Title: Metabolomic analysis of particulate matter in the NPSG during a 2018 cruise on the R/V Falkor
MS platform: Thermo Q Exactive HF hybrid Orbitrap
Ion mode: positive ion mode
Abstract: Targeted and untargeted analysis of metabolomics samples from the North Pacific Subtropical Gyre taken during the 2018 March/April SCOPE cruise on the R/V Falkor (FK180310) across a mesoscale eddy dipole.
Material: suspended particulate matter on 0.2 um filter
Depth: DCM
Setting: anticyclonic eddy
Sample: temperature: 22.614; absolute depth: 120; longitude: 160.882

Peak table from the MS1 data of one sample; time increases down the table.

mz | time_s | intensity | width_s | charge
313.165 | 818 | 5.1e4 | 22 | -
83.050 | 818 | 5.0e4 | 6 | -
199.097 | 819 | 1.7e5 | 350 | -
253.144 | 819 | 1.1e5 | 282 | -
147.117 | 819 | 6.1e4 | 180 | -
316.176 | 819 | 6.0e4 | 225 | -
209.154 | 819 | 5.6e4 | 259 | -
143.082 | 819 | 4.9e4 | 39 | -
165.064 | 820 | 8.3e4 | 7 | -
169.134 | 820 | 7.6e4 | 251 | -
190.050 | 820 | 5.3e4 | 54 | -
292.139 | 820 | 5.2e4 | 75 | -
159.117 | 820 | 4.5e4 | 6 | -
84.056 | 821 | 4.6e4 | 14 | -
299.981 | 822 | 1.8e5 | 55 | -
149.096 | 822 | 9.4e4 | 433 | -
177.091 | 822 | 6.0e4 | 137 | -
117.103 | 822 | 4.6e4 | 7 | -
125.096 | 823 | 1.9e5 | 546 | -
131.070 | 823 | 6.7e4 | 301 | -
251.128 | 823 | 6.6e4 | 68 | -
327.993 | 823 | 6.3e4 | 57 | -
232.118 | 823 | 4.6e4 | 15 | -
295.191 | 823 | 3.9e4 | 18 | -
195.088 | 824 | 1.2e5 | 80 | -
129.091 | 824 | 8.0e4 | 213 | -
161.096 | 824 | 7.1e4 | 420 | -
256.263 | 824 | 4.1e4 | 7 | -
112.076 | 825 | 2.4e5 | 438 | -
197.117 | 825 | 1.8e5 | 400 | -
185.081 | 825 | 1.4e5 | 316 | -
213.112 | 825 | 1.3e5 | 350 | -
135.081 | 825 | 9.6e4 | 401 | -
360.202 | 825 | 6.4e4 | 17 | -
239.164 | 825 | 6.1e4 | 164 | -
251.164 | 825 | 5.1e4 | 52 | -
354.940 | 825 | 4.6e4 | 10 | -
349.969 | 825 | 4.5e4 | 33 | -
360.238 | 825 | 4.5e4 | 5 | -
91.030 | 825 | 4.4e4 | 38 | -
142.086 | 825 | 3.9e4 | 13 | -
179.107 | 826 | 2.3e5 | 428 | -
155.107 | 826 | 2.1e5 | 527 | -
107.086 | 826 | 1.5e5 | 517 | -
193.122 | 826 | 1.5e5 | 433 | -
181.086 | 826 | 1.2e5 | 411 | -
258.955 | 826 | 1.2e5 | 52 | -
242.977 | 826 | 1.2e5 | 56 | -
215.093 | 826 | 9.3e4 | 412 | -
81.070 | 826 | 8.8e4 | 493 | -
240.957 | 826 | 7.3e4 | 45 | -
165.128 | 826 | 6.2e4 | 246 | -
374.217 | 826 | 5.8e4 | 64 | -
102.067 | 826 | 5.3e4 | 7 | -
165.114 | 826 | 5.2e4 | 74 | -
98.069 | 826 | 5.1e4 | 33 | -
418.244 | 826 | 4.6e4 | 6 | -
315.180 | 826 | 4.6e4 | 45 | -
287.149 | 826 | 4.5e4 | 12 | -
160.097 | 826 | 4.4e4 | 29 | -
83.050 | 826 | 4.3e4 | 115 | -
142.939 | 826 | 4.1e4 | 11 | -
91.055 | 826 | 2.4e5 | 526 | -
194.085 | 826 | 8.7e4 | 171 | -
211.097 | 826 | 8.2e4 | 394 | -
253.180 | 826 | 5.7e4 | 200 | -
364.197 | 826 | 5.6e4 | 84 | -
277.199 | 826 | 5.4e4 | 15 | -
226.976 | 826 | 4.7e4 | 61 | -
261.133 | 826 | 4.6e4 | 32 | -
243.159 | 826 | 4.1e4 | 21 | -
195.102 | 828 | 1.1e5 | 381 | -
222.149 | 828 | 4.6e4 | 27 | -
348.967 | 829 | 1.6e5 | 52 | -
228.196 | 829 | 1.5e5 | 382 | -
119.086 | 829 | 1.3e5 | 408 | -
171.065 | 829 | 1.1e5 | 220 | -
272.149 | 829 | 5.4e4 | 12 | -
153.127 | 829 | 5.2e4 | 199 | -
390.212 | 829 | 4.4e4 | 23 | -
123.117 | 830 | 1.7e5 | 514 | -
257.139 | 830 | 9.8e4 | 315 | -
364.233 | 830 | 9.5e4 | 276 | -
241.155 | 830 | 6.6e4 | 131 | -
273.133 | 830 | 6.3e4 | 70 | -
244.191 | 830 | 6.1e4 | 196 | -
320.170 | 830 | 6.0e4 | 191 | -
330.191 | 830 | 4.6e4 | 28 | -
237.112 | 830 | 3.7e4 | 14 | -
130.050 | 830 | 3.4e4 | 6 | -
101.060 | 831 | 2.1e5 | 293 | -
283.154 | 831 | 1.1e5 | 100 | -
473.958 | 831 | 1.1e5 | 27 | -
286.001 | 831 | 9.5e4 | 52 | -
285.005 | 831 | 9.2e4 | 38 | -
269.175 | 831 | 6.9e4 | 169 | -
350.181 | 831 | 6.1e4 | 20 | -
306.155 | 831 | 5.9e4 | 155 | -
406.244 | 831 | 5.8e4 | 108 | -
304.212 | 831 | 5.0e4 | 64 | -
